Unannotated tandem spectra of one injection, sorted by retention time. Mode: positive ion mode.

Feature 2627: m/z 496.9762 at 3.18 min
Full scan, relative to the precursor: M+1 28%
135.857 [20.0]; 184.081 [20.0]; 255.244 [20.0]; 256.974 [100.0]; 257.993 [20.0]; 258.971 [20.0]; 260.122 [20.0]; 288.930 [20.0]; 298.372 [20.0]; 300.905 [17.1]; 305.164 [17.1]; 318.974 [20.0]; 334.016 [20.0]; 338.979 [60.0]; 342.895 [17.1]; 351.890 [17.1]; 352.407 [17.1]; 352.813 [20.0]; 352.979 [17.1]; 353.117 [17.1]; 353.280 [17.1]; 355.068 [17.1]; 356.303 [17.1]; 356.985 [17.1]; 357.740 [17.1]; 361.810 [20.0]; 394.938 [40.0]; 414.973 [60.0]

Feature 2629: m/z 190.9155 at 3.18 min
40.941 [21.4]; 46.059 [21.4]; 49.951 [21.4]; 51.966 [21.4]; 55.994 [21.4]; 57.894 [21.4]; 79.874 [25.0]; 91.061 [50.0]; 98.980 [25.0]; 108.908 [25.0]; 118.067 [75.0]; 128.051 [25.0]; 129.048 [25.0]; 130.073 [25.0]; 130.892 [75.0]; 133.093 [50.0]; 134.095 [25.0]; 135.060 [25.0]; 136.996 [21.4]; 142.138 [21.4]; 143.000 [21.4]; 145.053 [25.0]; 145.904 [21.4]; 146.067 [25.0]; 148.117 [100.0]; 148.874 [21.4]; 149.054 [21.4]; 173.067 [25.0]

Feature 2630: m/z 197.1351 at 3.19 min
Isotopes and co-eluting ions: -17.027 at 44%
48.947 [25.0]; 55.054 [21.4]; 56.972 [25.0]; 59.050 [21.4]; 60.054 [21.4]; 70.963 [25.0]; 72.947 [25.0]; 83.068 [25.0]; 85.936 [25.0]; 95.053 [25.0]; 96.057 [25.0]; 97.078 [100.0]; 110.061 [25.0]; 111.058 [25.0]; 114.956 [50.0]; 119.086 [25.0]; 119.958 [25.0]; 133.049 [21.4]; 134.077 [25.0]; 135.036 [21.4]; 136.053 [21.4]; 137.098 [25.0]; 142.963 [25.0]; 151.134 [25.0]; 152.015 [25.0]; 164.044 [25.0]; 177.016 [25.0]; 197.139 [50.0]

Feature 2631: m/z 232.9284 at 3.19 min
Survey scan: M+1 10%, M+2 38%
54.984 [40.0]; 95.053 [20.0]; 97.078 [20.0]; 98.979 [100.0]; 102.056 [20.0]; 123.057 [20.0]; 154.933 [17.1]; 155.095 [17.1]; 155.828 [17.1]; 159.076 [20.0]; 160.109 [17.1]; 160.846 [17.1]; 161.825 [17.1]; 162.974 [17.1]; 163.975 [17.1]; 164.965 [17.1]; 166.869 [17.1]; 167.953 [17.1]; 172.897 [17.1]; 173.036 [17.1]; 173.867 [17.1]; 174.063 [17.1]; 176.038 [17.1]; 176.144 [17.1]; 177.844 [17.1]; 178.071 [17.1]; 204.135 [20.0]; 215.106 [20.0]

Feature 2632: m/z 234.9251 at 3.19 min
43.019 [33.3]; 54.985 [33.3]; 57.073 [33.3]; 82.033 [33.3]; 84.057 [33.3]; 98.980 [100.0]; 104.066 [33.3]; 112.147 [33.3]; 136.067 [66.7]; 146.045 [28.6]; 147.105 [28.6]; 148.044 [28.6]; 148.186 [33.3]; 148.920 [28.6]; 154.961 [28.6]; 155.081 [66.7]; 156.042 [28.6]; 157.078 [28.6]; 159.823 [28.6]; 162.213 [33.3]; 163.159 [28.6]; 171.019 [33.3]; 173.069 [33.3]; 174.093 [33.3]; 175.044 [33.3]; 178.078 [33.3]; 199.051 [33.3]; 231.250 [33.3]

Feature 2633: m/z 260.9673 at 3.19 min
59.041 [25.0]; 64.070 [25.0]; 72.083 [25.0]; 76.021 [25.0]; 98.979 [100.0]; 99.979 [50.0]; 102.974 [25.0]; 136.119 [25.0]; 140.014 [25.0]; 141.044 [50.0]; 155.059 [25.0]; 158.034 [50.0]; 158.929 [25.0]; 164.172 [25.0]; 173.952 [21.4]; 176.871 [21.4]; 182.919 [21.4]; 184.182 [21.4]; 187.242 [21.4]; 189.218 [21.4]; 193.886 [21.4]; 194.952 [21.4]; 195.799 [21.4]; 198.200 [21.4]; 199.150 [21.4]; 217.189 [25.0]; 244.124 [25.0]; 246.139 [25.0]

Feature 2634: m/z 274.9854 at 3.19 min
56.052 [9.6]; 58.997 [25.3]; 67.056 [31.4]; 69.071 [7.2]; 73.014 [7.2]; 76.021 [21.1]; 79.056 [9.6]; 85.030 [17.6]; 86.009 [57.6]; 86.991 [9.6]; 91.059 [9.6]; 93.074 [18.7]; 97.011 [54.5]; 98.979 [14.9]; 109.103 [24.0]; 125.047 [9.6]; 132.015 [100.0]; 135.085 [27.3]; 137.100 [16.9]; 151.061 [50.3]; 154.126 [68.6]; 169.073 [17.0]; 171.153 [12.1]; 177.078 [9.6]; 195.092 [31.9]; 212.121 [99.4]; 230.126 [40.0]; 258.126 [17.6]

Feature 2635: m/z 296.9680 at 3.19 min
59.050 [8.9]; 63.960 [8.9]; 67.057 [8.9]; 76.009 [8.9]; 80.949 [17.8]; 86.006 [17.8]; 93.070 [8.9]; 97.009 [26.6]; 98.976 [8.9]; 109.103 [8.9]; 119.998 [8.9]; 123.084 [8.9]; 127.024 [8.9]; 132.020 [8.9]; 135.077 [8.9]; 138.975 [8.9]; 141.072 [8.9]; 151.074 [8.9]; 152.011 [8.9]; 154.127 [17.8]; 154.936 [17.8]; 166.002 [8.9]; 168.976 [17.8]; 196.943 [26.6]; 212.121 [17.8]; 214.962 [100.0]; 219.150 [44.4]; 281.060 [17.8]

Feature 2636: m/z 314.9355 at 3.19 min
84.058 [12.0]; 89.042 [12.0]; 98.980 [72.9]; 118.985 [12.0]; 126.856 [12.0]; 130.960 [12.0]; 136.076 [12.0]; 141.997 [12.0]; 150.889 [12.0]; 157.081 [12.0]; 159.096 [12.0]; 162.082 [23.9]; 172.056 [12.0]; 172.943 [12.0]; 174.915 [12.0]; 196.935 [12.0]; 205.878 [12.0]; 214.089 [12.0]; 214.974 [12.0]; 216.227 [12.0]; 219.150 [12.0]; 223.098 [12.0]; 232.929 [100.0]; 240.094 [12.0]; 246.794 [12.0]; 250.106 [12.0]; 250.936 [12.0]; 256.974 [35.9]

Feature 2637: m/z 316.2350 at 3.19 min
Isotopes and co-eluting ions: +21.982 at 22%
66.969 [8.2]; 71.086 [8.2]; 72.083 [100.0]; 81.065 [8.2]; 95.086 [8.2]; 98.979 [8.2]; 112.053 [8.2]; 123.073 [8.2]; 137.105 [16.3]; 157.086 [8.2]; 171.155 [16.3]; 172.947 [8.2]; 177.013 [8.2]; 196.943 [8.2]; 197.097 [8.2]; 198.960 [8.2]; 208.916 [8.2]; 214.964 [16.3]; 217.160 [8.2]; 218.950 [8.2]; 220.778 [8.2]; 227.062 [8.2]; 227.187 [8.2]; 232.925 [16.3]; 233.934 [8.2]; 242.992 [8.2]; 256.098 [8.2]; 256.976 [16.3]

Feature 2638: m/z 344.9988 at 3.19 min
57.913 [20.0]; 59.060 [20.0]; 85.048 [20.0]; 98.986 [20.0]; 104.994 [100.0]; 112.051 [20.0]; 130.936 [20.0]; 136.063 [40.0]; 156.905 [20.0]; 177.087 [20.0]; 180.989 [20.0]; 198.992 [20.0]; 200.947 [40.0]; 205.064 [20.0]; 207.169 [20.0]; 210.086 [20.0]; 218.003 [20.0]; 218.957 [20.0]; 236.953 [20.0]; 243.944 [20.0]; 248.861 [20.0]; 256.071 [20.0]; 257.973 [20.0]; 263.040 [20.0]; 285.103 [20.0]; 293.951 [20.0]; 305.790 [20.0]; 306.326 [20.0]

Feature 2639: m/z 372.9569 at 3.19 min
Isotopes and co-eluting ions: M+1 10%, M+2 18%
83.927 [33.3]; 123.067 [66.7]; 129.054 [33.3]; 136.063 [66.7]; 137.070 [66.7]; 147.941 [33.3]; 154.940 [33.3]; 165.818 [33.3]; 166.095 [33.3]; 178.050 [33.3]; 187.075 [33.3]; 192.007 [33.3]; 196.927 [33.3]; 214.970 [66.7]; 219.017 [33.3]; 223.117 [33.3]; 224.012 [33.3]; 231.039 [33.3]; 235.120 [66.7]; 256.974 [100.0]; 257.084 [33.3]; 267.108 [66.7]; 271.930 [33.3]; 284.127 [33.3]; 290.997 [33.3]; 294.286 [33.3]; 303.844 [33.3]; 312.936 [100.0]

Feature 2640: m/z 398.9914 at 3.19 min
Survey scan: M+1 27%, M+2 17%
54.056 [10.4]; 59.026 [10.4]; 91.088 [10.4]; 98.979 [10.4]; 129.018 [10.4]; 136.071 [10.4]; 138.957 [10.4]; 164.098 [10.4]; 180.978 [10.4]; 183.878 [10.4]; 191.773 [10.4]; 214.964 [20.9]; 223.117 [10.4]; 229.193 [10.4]; 256.971 [100.0]; 273.060 [9.0]; 274.986 [20.9]; 296.949 [10.4]; 301.041 [10.4]; 302.992 [9.0]; 305.377 [9.0]; 306.897 [9.0]; 307.101 [9.0]; 312.926 [10.4]; 339.093 [10.4]; 340.927 [20.9]; 380.775 [10.4]; 382.076 [10.4]

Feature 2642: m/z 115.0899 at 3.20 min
41.037 [6.2]; 42.026 [5.3]; 44.048 [6.2]; 48.040 [5.3]; 50.035 [5.3]; 53.041 [5.3]; 55.058 [12.3]; 55.947 [5.3]; 56.054 [5.3]; 56.969 [6.2]; 58.008 [5.3]; 59.029 [6.2]; 65.930 [5.3]; 66.093 [5.3]; 70.068 [100.0]; 70.935 [5.3]; 72.072 [6.2]; 77.929 [5.3]; 78.057 [6.2]; 81.050 [5.3]; 83.028 [5.3]; 87.959 [5.3]; 92.898 [5.3]; 96.134 [5.3]; 97.072 [6.2]; 98.070 [6.2]; 100.956 [5.3]; 104.096 [5.3]

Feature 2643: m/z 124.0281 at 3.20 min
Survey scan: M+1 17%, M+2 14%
42.035 [100.0]; 83.000 [18.5]; 111.005 [4.7]

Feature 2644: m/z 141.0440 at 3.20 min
41.003 [17.1]; 42.034 [20.0]; 43.018 [20.0]; 47.900 [17.1]; 52.961 [17.1]; 54.986 [100.0]; 55.988 [60.0]; 56.935 [20.0]; 57.077 [17.1]; 58.066 [17.1]; 58.954 [60.0]; 63.974 [17.1]; 65.925 [17.1]; 66.034 [17.1]; 67.990 [17.1]; 69.963 [17.1]; 71.062 [20.0]; 71.954 [100.0]; 72.082 [17.1]; 73.081 [17.1]; 74.931 [17.1]; 83.001 [60.0]; 98.977 [100.0]; 99.984 [40.0]; 109.953 [20.0]; 111.009 [20.0]; 114.037 [20.0]; 124.087 [20.0]

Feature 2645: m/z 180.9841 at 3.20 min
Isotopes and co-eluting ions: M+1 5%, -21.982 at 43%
54.987 [5.1]; 71.953 [3.8]; 98.979 [100.0]

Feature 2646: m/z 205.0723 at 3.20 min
44.051 [5.1]; 54.987 [5.1]; 56.052 [3.4]; 56.968 [3.4]; 58.998 [6.8]; 68.054 [3.4]; 71.953 [6.8]; 78.955 [3.4]; 85.013 [23.3]; 98.980 [100.0]; 102.039 [8.4]; 116.024 [5.1]

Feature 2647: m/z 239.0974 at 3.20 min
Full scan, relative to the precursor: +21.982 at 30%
54.985 [3.9]; 98.977 [100.0]; 115.009 [3.9]

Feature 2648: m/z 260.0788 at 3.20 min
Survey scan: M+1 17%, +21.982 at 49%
54.983 [5.2]; 76.026 [5.2]; 98.977 [100.0]; 116.019 [5.2]; 116.985 [5.2]; 157.051 [7.8]; 159.039 [5.2]; 177.956 [5.2]

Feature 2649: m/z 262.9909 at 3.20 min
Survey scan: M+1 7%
43.019 [12.5]; 86.961 [12.5]; 98.979 [37.4]; 100.975 [12.5]; 104.994 [100.0]; 115.027 [12.5]; 149.090 [12.5]; 180.187 [10.7]; 183.159 [10.7]; 185.043 [12.5]; 187.893 [10.7]; 189.039 [10.7]; 189.987 [10.7]; 190.807 [10.7]; 190.912 [10.7]; 191.061 [10.7]; 191.837 [10.7]; 193.171 [10.7]; 197.048 [10.7]; 198.085 [10.7]; 199.105 [12.5]; 199.786 [10.7]; 207.078 [12.5]; 218.065 [12.5]; 222.081 [12.5]; 232.085 [64.7]; 245.097 [24.9]; 245.245 [12.5]

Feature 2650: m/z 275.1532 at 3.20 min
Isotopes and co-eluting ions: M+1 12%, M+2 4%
58.996 [10.7]; 67.056 [14.4]; 69.070 [12.9]; 76.021 [14.6]; 85.030 [17.3]; 86.007 [70.5]; 86.994 [10.1]; 91.058 [10.5]; 93.074 [26.6]; 95.089 [9.3]; 97.014 [67.7]; 98.980 [10.9]; 107.090 [15.0]; 109.105 [24.1]; 132.015 [98.6]; 135.085 [28.1]; 137.098 [9.4]; 151.061 [16.5]; 154.126 [57.5]; 155.113 [10.1]; 169.073 [26.3]; 177.078 [14.2]; 195.088 [17.7]; 212.117 [100.0]; 229.144 [11.4]; 230.128 [30.6]; 258.124 [9.7]; 275.149 [7.7]

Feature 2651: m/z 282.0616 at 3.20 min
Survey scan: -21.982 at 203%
93.073 [8.4]; 97.014 [8.4]; 98.979 [100.0]; 105.006 [8.4]; 107.087 [8.4]; 109.106 [8.4]; 115.021 [4.2]; 116.987 [4.2]; 119.060 [4.2]; 120.084 [4.2]; 127.054 [4.2]; 132.017 [30.8]; 134.113 [4.2]; 135.083 [12.6]; 136.067 [21.0]; 137.034 [4.2]; 139.060 [8.4]; 143.091 [4.2]; 147.105 [4.2]; 148.883 [4.2]; 151.061 [12.6]; 154.131 [12.6]; 169.071 [8.4]; 212.127 [16.8]; 223.982 [8.4]; 230.123 [12.6]; 240.994 [16.8]; 258.135 [8.4]

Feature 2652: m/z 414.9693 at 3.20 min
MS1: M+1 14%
52.070 [9.7]; 68.894 [9.7]; 98.977 [19.5]; 136.071 [9.7]; 191.956 [9.7]; 196.252 [9.7]; 204.035 [9.7]; 211.150 [19.5]; 211.788 [9.7]; 222.835 [9.7]; 229.844 [9.7]; 235.120 [9.7]; 256.978 [100.0]; 258.235 [9.7]; 268.117 [19.5]; 274.982 [9.7]; 280.109 [9.7]; 282.112 [9.7]; 288.803 [9.7]; 294.115 [9.7]; 307.920 [9.7]; 310.197 [9.7]; 312.924 [9.7]; 329.769 [9.7]; 352.889 [19.5]; 355.100 [9.7]; 356.953 [9.7]; 367.166 [9.7]

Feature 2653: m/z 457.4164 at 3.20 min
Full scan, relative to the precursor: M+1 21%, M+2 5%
70.064 [23.9]; 112.056 [12.0]; 116.075 [47.9]; 151.165 [12.0]; 175.139 [12.0]; 183.195 [12.0]; 198.768 [12.0]; 209.953 [12.0]; 214.964 [12.0]; 219.156 [12.0]; 246.909 [12.0]; 256.983 [23.9]; 262.965 [12.0]; 268.313 [12.0]; 272.951 [23.9]; 275.105 [12.0]; 296.073 [10.3]; 299.984 [12.0]; 300.783 [10.3]; 305.854 [12.0]; 312.929 [12.0]; 328.884 [12.0]; 354.054 [12.0]; 372.956 [12.0]; 380.331 [12.0]; 398.335 [23.9]; 431.370 [12.0]; 457.414 [100.0]

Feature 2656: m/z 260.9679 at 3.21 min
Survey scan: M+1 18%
77.023 [26.2]; 98.980 [100.0]; 99.985 [26.2]; 102.969 [26.2]; 111.011 [13.1]; 130.165 [13.1]; 137.995 [13.1]; 140.018 [13.1]; 156.028 [11.2]; 157.057 [26.2]; 158.030 [13.1]; 158.934 [11.2]; 159.035 [11.2]; 160.033 [13.1]; 160.186 [11.2]; 160.800 [11.2]; 163.079 [11.2]; 166.089 [11.2]; 168.155 [13.1]; 169.040 [11.2]; 169.212 [11.2]; 169.981 [11.2]; 170.081 [11.2]; 171.084 [11.2]; 172.914 [11.2]; 175.224 [11.2]; 214.958 [13.1]; 215.067 [13.1]

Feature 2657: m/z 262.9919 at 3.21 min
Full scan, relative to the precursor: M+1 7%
70.967 [11.5]; 93.051 [11.5]; 97.063 [11.5]; 98.977 [23.0]; 104.994 [100.0]; 115.025 [34.5]; 132.048 [23.0]; 136.067 [11.5]; 147.076 [11.5]; 149.085 [23.0]; 180.196 [9.9]; 180.831 [9.9]; 184.235 [9.9]; 184.901 [9.9]; 187.194 [9.9]; 189.075 [11.5]; 190.020 [9.9]; 191.127 [9.9]; 199.103 [11.5]; 200.080 [11.5]; 206.090 [23.0]; 216.059 [11.5]; 219.107 [11.5]; 222.079 [23.0]; 232.087 [46.0]; 233.088 [23.0]; 245.095 [11.5]; 257.237 [11.5]

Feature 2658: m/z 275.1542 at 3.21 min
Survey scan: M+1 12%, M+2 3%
56.052 [13.8]; 58.997 [11.9]; 67.055 [16.4]; 69.072 [21.0]; 76.024 [10.9]; 79.054 [13.1]; 85.031 [12.5]; 86.009 [84.8]; 86.990 [11.0]; 93.073 [40.0]; 95.087 [13.4]; 97.011 [54.2]; 107.087 [8.8]; 109.106 [31.3]; 125.047 [9.2]; 132.015 [90.1]; 135.085 [45.8]; 137.098 [9.7]; 141.079 [15.7]; 151.063 [32.2]; 154.129 [75.4]; 169.077 [24.8]; 177.076 [12.9]; 195.090 [18.2]; 212.119 [100.0]; 229.144 [12.3]; 230.132 [39.9]; 258.122 [20.6]

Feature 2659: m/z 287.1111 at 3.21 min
56.048 [15.8]; 59.062 [47.6]; 60.055 [79.2]; 67.040 [15.8]; 69.071 [47.6]; 72.990 [15.8]; 76.023 [15.8]; 84.041 [15.8]; 86.012 [47.6]; 88.014 [15.8]; 93.073 [31.7]; 97.017 [31.7]; 107.088 [15.8]; 107.869 [15.8]; 109.105 [15.8]; 111.119 [47.6]; 112.054 [47.6]; 132.012 [63.4]; 135.088 [31.7]; 137.103 [31.7]; 151.065 [63.4]; 154.127 [79.2]; 169.071 [31.7]; 195.090 [63.4]; 212.121 [100.0]; 230.132 [47.6]; 258.131 [31.7]; 275.150 [31.7]

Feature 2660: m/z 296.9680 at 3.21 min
46.067 [6.6]; 47.069 [6.6]; 56.042 [6.6]; 60.053 [6.6]; 74.068 [6.6]; 89.091 [6.6]; 98.973 [6.6]; 113.058 [13.3]; 125.000 [6.6]; 150.027 [6.6]; 152.928 [6.6]; 154.941 [19.9]; 156.940 [6.6]; 172.947 [6.6]; 180.125 [6.6]; 193.140 [13.3]; 196.947 [19.9]; 197.166 [13.3]; 205.781 [6.6]; 207.136 [13.3]; 214.962 [65.4]; 219.156 [100.0]; 251.125 [6.6]; 252.111 [6.6]; 252.968 [6.6]; 269.087 [6.6]; 279.103 [6.6]; 281.034 [6.6]

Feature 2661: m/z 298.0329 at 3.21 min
71.954 [3.8]; 75.027 [3.8]; 97.031 [5.7]; 98.977 [100.0]; 136.067 [24.4]; 154.938 [11.6]; 166.073 [7.6]; 196.953 [5.7]; 214.960 [12.1]; 219.150 [3.8]; 220.158 [5.7]; 256.974 [58.7]; 274.982 [5.7]

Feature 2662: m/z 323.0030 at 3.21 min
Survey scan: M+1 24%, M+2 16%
59.062 [8.9]; 62.973 [4.4]; 66.961 [4.4]; 71.891 [4.4]; 73.084 [4.4]; 98.977 [46.6]; 104.991 [4.4]; 136.063 [8.9]; 144.085 [4.4]; 180.989 [4.4]; 198.968 [4.4]; 209.754 [3.8]; 210.881 [3.8]; 212.838 [3.8]; 213.173 [3.8]; 213.750 [3.8]; 213.939 [3.8]; 214.805 [3.8]; 214.960 [8.9]; 222.010 [4.4]; 241.000 [100.0]; 256.978 [8.9]; 259.012 [8.9]; 275.747 [4.4]; 288.182 [8.9]; 305.198 [4.4]; 306.203 [4.4]; 316.792 [4.4]

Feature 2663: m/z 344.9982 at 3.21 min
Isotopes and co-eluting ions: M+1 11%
61.077 [28.6]; 67.048 [28.6]; 70.056 [28.6]; 98.973 [66.7]; 105.000 [100.0]; 112.054 [100.0]; 118.087 [66.7]; 125.932 [33.3]; 136.063 [100.0]; 200.048 [33.3]; 201.093 [33.3]; 210.082 [33.3]; 218.901 [33.3]; 225.996 [33.3]; 237.979 [28.6]; 238.084 [28.6]; 239.152 [28.6]; 240.998 [100.0]; 241.240 [28.6]; 242.187 [28.6]; 242.994 [28.6]; 243.970 [33.3]; 244.794 [28.6]; 246.845 [28.6]; 285.073 [33.3]; 293.149 [33.3]; 327.105 [33.3]; 328.079 [33.3]

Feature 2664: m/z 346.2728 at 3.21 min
61.922 [25.0]; 64.055 [25.0]; 85.033 [100.0]; 98.988 [75.0]; 100.995 [25.0]; 104.996 [25.0]; 107.090 [25.0]; 132.890 [25.0]; 136.063 [25.0]; 143.099 [25.0]; 144.115 [25.0]; 145.051 [25.0]; 175.005 [25.0]; 176.996 [25.0]; 181.059 [25.0]; 186.848 [25.0]; 201.113 [25.0]; 228.130 [21.4]; 229.146 [21.4]; 232.269 [21.4]; 236.134 [21.4]; 236.853 [21.4]; 237.200 [21.4]; 238.856 [21.4]; 240.950 [21.4]; 241.988 [21.4]; 301.136 [25.0]; 328.094 [25.0]

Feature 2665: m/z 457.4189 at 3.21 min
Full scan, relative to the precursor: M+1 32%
74.020 [15.6]; 83.060 [15.6]; 89.918 [15.6]; 97.002 [15.6]; 112.053 [46.9]; 113.047 [31.2]; 116.077 [15.6]; 143.832 [15.6]; 162.064 [15.6]; 256.978 [15.6]; 275.985 [15.6]; 294.918 [13.4]; 296.946 [13.4]; 305.233 [13.4]; 307.101 [13.4]; 310.879 [13.4]; 313.165 [13.4]; 315.100 [13.4]; 318.189 [13.4]; 320.816 [13.4]; 321.088 [13.4]; 325.252 [13.4]; 366.851 [15.6]; 372.935 [15.6]; 398.344 [78.1]; 407.702 [15.6]; 425.057 [15.6]; 457.421 [100.0]

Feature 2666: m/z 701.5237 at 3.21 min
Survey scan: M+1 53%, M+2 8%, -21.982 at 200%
146.016 [4.9]; 158.092 [4.9]; 372.059 [4.9]; 442.084 [4.9]; 451.937 [4.2]; 452.038 [4.2]; 452.280 [4.9]; 457.033 [4.9]; 457.424 [14.7]; 477.547 [4.2]; 490.549 [4.2]; 491.841 [4.2]; 492.877 [4.2]; 498.380 [4.2]; 499.834 [4.2]; 500.701 [4.9]; 508.347 [4.2]; 510.050 [4.2]; 510.485 [4.2]; 515.377 [4.2]; 516.749 [4.2]; 518.623 [4.2]; 523.544 [4.2]; 569.846 [4.9]; 572.500 [4.9]; 579.891 [4.9]; 590.833 [4.9]; 701.520 [100.0]

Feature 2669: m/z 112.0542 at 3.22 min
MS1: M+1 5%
40.020 [9.0]; 42.034 [8.6]; 43.031 [4.6]; 52.019 [11.9]; 54.986 [3.1]; 67.030 [29.7]; 68.014 [8.8]; 69.046 [14.5]; 71.025 [3.1]; 71.953 [3.1]; 83.057 [3.1]; 84.067 [3.1]; 94.041 [12.0]; 95.026 [100.0]; 112.053 [26.6]

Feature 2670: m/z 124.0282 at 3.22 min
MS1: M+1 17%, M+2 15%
42.035 [100.0]; 80.055 [4.6]; 81.059 [3.5]; 83.000 [16.6]; 111.007 [5.8]

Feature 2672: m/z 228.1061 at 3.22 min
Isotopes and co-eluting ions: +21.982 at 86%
95.027 [6.6]; 112.053 [100.0]

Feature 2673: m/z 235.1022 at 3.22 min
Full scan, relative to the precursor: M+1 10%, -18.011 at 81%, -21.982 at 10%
43.017 [4.3]; 45.033 [4.3]; 68.012 [4.3]; 82.037 [4.3]; 83.051 [8.6]; 86.099 [4.3]; 95.027 [8.6]; 98.974 [8.6]; 109.992 [4.3]; 111.035 [4.3]; 112.053 [100.0]; 136.121 [8.6]; 142.076 [4.3]; 152.101 [3.7]; 152.950 [3.7]; 155.022 [3.7]; 156.079 [4.3]; 160.033 [3.7]; 164.087 [3.7]; 165.802 [3.7]; 168.865 [3.7]; 170.087 [3.7]; 170.957 [3.7]; 171.093 [3.7]; 174.093 [4.3]; 190.116 [4.3]; 191.158 [4.3]; 192.147 [4.3]

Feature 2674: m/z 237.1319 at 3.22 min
73.912 [6.5]; 83.052 [6.5]; 91.055 [12.9]; 98.981 [6.5]; 100.977 [6.5]; 103.055 [19.4]; 108.050 [12.9]; 120.085 [83.1]; 125.074 [100.0]; 137.986 [6.5]; 149.123 [6.5]; 150.094 [5.5]; 151.084 [6.5]; 151.193 [5.5]; 153.960 [5.5]; 155.043 [5.5]; 155.981 [6.5]; 162.061 [5.5]; 162.926 [5.5]; 167.935 [5.5]; 168.131 [6.5]; 170.103 [5.5]; 174.075 [5.5]; 174.895 [5.5]; 175.183 [5.5]; 177.147 [5.5]; 181.141 [6.5]; 219.148 [6.5]

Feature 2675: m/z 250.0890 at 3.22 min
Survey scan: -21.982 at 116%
98.976 [40.0]; 101.060 [40.0]; 120.088 [40.0]; 125.080 [20.0]; 130.889 [20.0]; 134.037 [100.0]; 143.990 [20.0]; 148.924 [20.0]; 162.120 [17.1]; 163.120 [17.1]; 164.073 [17.1]; 166.089 [17.1]; 166.875 [17.1]; 168.859 [17.1]; 174.130 [17.1]; 175.219 [17.1]; 177.968 [17.1]; 180.780 [20.0]; 182.057 [17.1]; 183.113 [17.1]; 186.215 [17.1]; 187.019 [17.1]; 188.178 [17.1]; 189.147 [17.1]; 191.153 [20.0]; 195.151 [20.0]; 198.006 [20.0]; 207.150 [20.0]

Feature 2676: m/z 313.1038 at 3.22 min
91.061 [33.5]; 123.082 [16.7]; 136.065 [50.2]; 137.075 [16.7]; 140.006 [33.5]; 149.028 [33.5]; 162.804 [33.5]; 182.073 [16.7]; 204.061 [16.7]; 204.998 [14.3]; 206.094 [16.7]; 212.009 [14.3]; 216.909 [14.3]; 218.082 [14.3]; 219.204 [14.3]; 221.987 [14.3]; 222.903 [14.3]; 223.119 [83.6]; 227.227 [14.3]; 227.736 [14.3]; 228.018 [14.3]; 230.977 [14.3]; 232.897 [14.3]; 233.837 [14.3]; 234.252 [14.3]; 235.122 [100.0]; 241.105 [16.7]; 271.944 [16.7]

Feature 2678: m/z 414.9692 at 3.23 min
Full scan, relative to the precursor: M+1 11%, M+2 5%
98.977 [10.1]; 108.033 [3.4]; 112.053 [6.8]; 136.068 [3.4]; 190.916 [3.4]; 198.962 [6.8]; 214.968 [3.4]; 238.861 [3.4]; 256.976 [100.0]; 268.157 [3.4]; 273.983 [3.4]; 274.993 [6.8]; 277.926 [3.4]; 280.093 [3.4]; 298.914 [3.4]; 302.159 [3.4]; 312.929 [3.4]; 352.921 [3.4]; 353.156 [3.4]; 356.991 [3.4]

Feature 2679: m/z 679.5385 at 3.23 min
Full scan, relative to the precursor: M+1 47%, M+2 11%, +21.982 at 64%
98.977 [6.0]; 205.000 [6.0]; 256.969 [12.0]; 274.977 [6.0]; 296.966 [6.0]; 303.803 [6.0]; 325.153 [6.0]; 364.201 [6.0]; 370.891 [6.0]; 445.521 [5.2]; 448.784 [5.2]; 451.910 [5.2]; 458.073 [5.2]; 458.257 [5.2]; 458.428 [5.2]; 498.088 [5.2]; 500.450 [5.2]; 503.267 [5.2]; 503.851 [5.2]; 505.777 [5.2]; 506.504 [5.2]; 507.492 [5.2]; 509.869 [5.2]; 510.310 [5.2]; 512.602 [6.0]; 600.595 [6.0]; 661.541 [6.0]; 679.540 [100.0]

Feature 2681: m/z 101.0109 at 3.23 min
41.994 [85.7]; 43.017 [100.0]; 44.033 [85.7]; 46.047 [85.7]; 49.915 [85.7]; 56.052 [100.0]; 56.983 [85.7]; 57.919 [85.7]; 59.063 [85.7]; 60.907 [100.0]; 62.936 [85.7]; 63.989 [85.7]; 65.989 [85.7]; 66.925 [85.7]; 70.001 [85.7]; 70.103 [85.7]; 70.891 [85.7]; 70.998 [85.7]; 72.046 [85.7]; 73.950 [100.0]; 76.951 [85.7]; 80.041 [85.7]; 81.111 [85.7]; 83.063 [100.0]; 83.919 [85.7]; 85.108 [85.7]; 95.108 [85.7]; 95.881 [85.7]

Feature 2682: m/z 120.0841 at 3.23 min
43.015 [33.3]; 43.906 [28.6]; 44.989 [28.6]; 46.023 [33.3]; 48.916 [28.6]; 51.014 [28.6]; 52.021 [33.3]; 53.039 [28.6]; 55.055 [28.6]; 56.051 [66.7]; 57.034 [33.3]; 58.068 [66.7]; 59.078 [33.3]; 60.069 [33.3]; 62.891 [28.6]; 63.093 [28.6]; 64.005 [28.6]; 64.885 [28.6]; 65.039 [100.0]; 65.923 [28.6]; 66.039 [28.6]; 69.882 [28.6]; 72.008 [28.6]; 74.063 [28.6]; 77.038 [66.7]; 78.926 [33.3]; 92.054 [33.3]; 102.097 [100.0]

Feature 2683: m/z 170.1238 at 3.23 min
40.962 [21.4]; 44.963 [21.4]; 49.975 [21.4]; 52.998 [21.4]; 56.049 [25.0]; 59.065 [25.0]; 65.046 [25.0]; 68.050 [50.0]; 70.066 [50.0]; 82.056 [25.0]; 83.063 [100.0]; 92.054 [25.0]; 93.047 [75.0]; 94.068 [25.0]; 96.079 [25.0]; 97.050 [25.0]; 102.059 [50.0]; 102.946 [25.0]; 107.061 [25.0]; 109.077 [25.0]; 110.077 [75.0]; 111.091 [25.0]; 122.953 [21.4]; 125.025 [25.0]; 134.069 [25.0]; 135.063 [25.0]; 143.064 [50.0]; 152.075 [50.0]

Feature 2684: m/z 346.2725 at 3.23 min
70.071 [25.0]; 85.035 [50.0]; 89.043 [25.0]; 98.988 [100.0]; 101.063 [25.0]; 106.080 [25.0]; 110.079 [25.0]; 112.053 [50.0]; 135.086 [25.0]; 170.045 [25.0]; 177.921 [25.0]; 181.050 [25.0]; 199.063 [50.0]; 200.939 [25.0]; 209.131 [25.0]; 218.950 [21.4]; 219.975 [25.0]; 220.146 [21.4]; 225.107 [21.4]; 226.025 [21.4]; 226.987 [21.4]; 228.164 [21.4]; 228.782 [21.4]; 230.219 [21.4]; 244.987 [25.0]; 301.117 [25.0]; 342.783 [25.0]; 346.270 [50.0]

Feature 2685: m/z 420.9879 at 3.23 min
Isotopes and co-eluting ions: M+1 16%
104.997 [60.0]; 180.978 [40.0]; 214.951 [20.0]; 228.047 [20.0]; 256.983 [40.0]; 276.777 [17.1]; 278.807 [17.1]; 278.932 [17.1]; 280.996 [17.1]; 281.727 [17.1]; 283.968 [17.1]; 285.160 [17.1]; 286.156 [17.1]; 287.939 [17.1]; 288.886 [17.1]; 291.765 [17.1]; 295.068 [17.1]; 295.778 [17.1]; 296.748 [17.1]; 297.172 [17.1]; 303.673 [17.1]; 305.800 [17.1]; 309.925 [17.1]; 314.018 [17.1]; 316.982 [17.1]; 338.984 [40.0]; 361.222 [40.0]; 376.272 [100.0]

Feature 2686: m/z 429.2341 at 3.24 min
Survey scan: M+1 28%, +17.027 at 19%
66.981 [50.0]; 86.102 [50.0]; 104.994 [100.0]; 147.106 [50.0]; 248.185 [50.0]; 256.983 [50.0]; 304.926 [42.8]; 306.237 [42.8]; 308.356 [42.8]; 308.961 [50.0]; 311.035 [42.8]; 311.354 [42.8]; 311.813 [42.8]; 313.707 [42.8]; 314.098 [42.8]; 314.268 [42.8]; 314.913 [42.8]; 315.942 [42.8]; 317.172 [42.8]; 317.274 [42.8]; 318.934 [42.8]; 319.222 [42.8]; 319.903 [42.8]; 320.268 [42.8]; 329.126 [50.0]; 335.088 [100.0]; 338.193 [50.0]; 376.272 [100.0]

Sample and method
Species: Homo sapiens
Mass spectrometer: ABI Sciex 6600 TripleTOF
Sample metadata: material: breast cancer cells; genotype: YEATS4 knockdown; strain: MCF-7; sample source: MCF-7 cell; chromatography: Reversed phase; ACQUITY UPLC BEH Amide (100 x 2.1mm,1.7um)
Study: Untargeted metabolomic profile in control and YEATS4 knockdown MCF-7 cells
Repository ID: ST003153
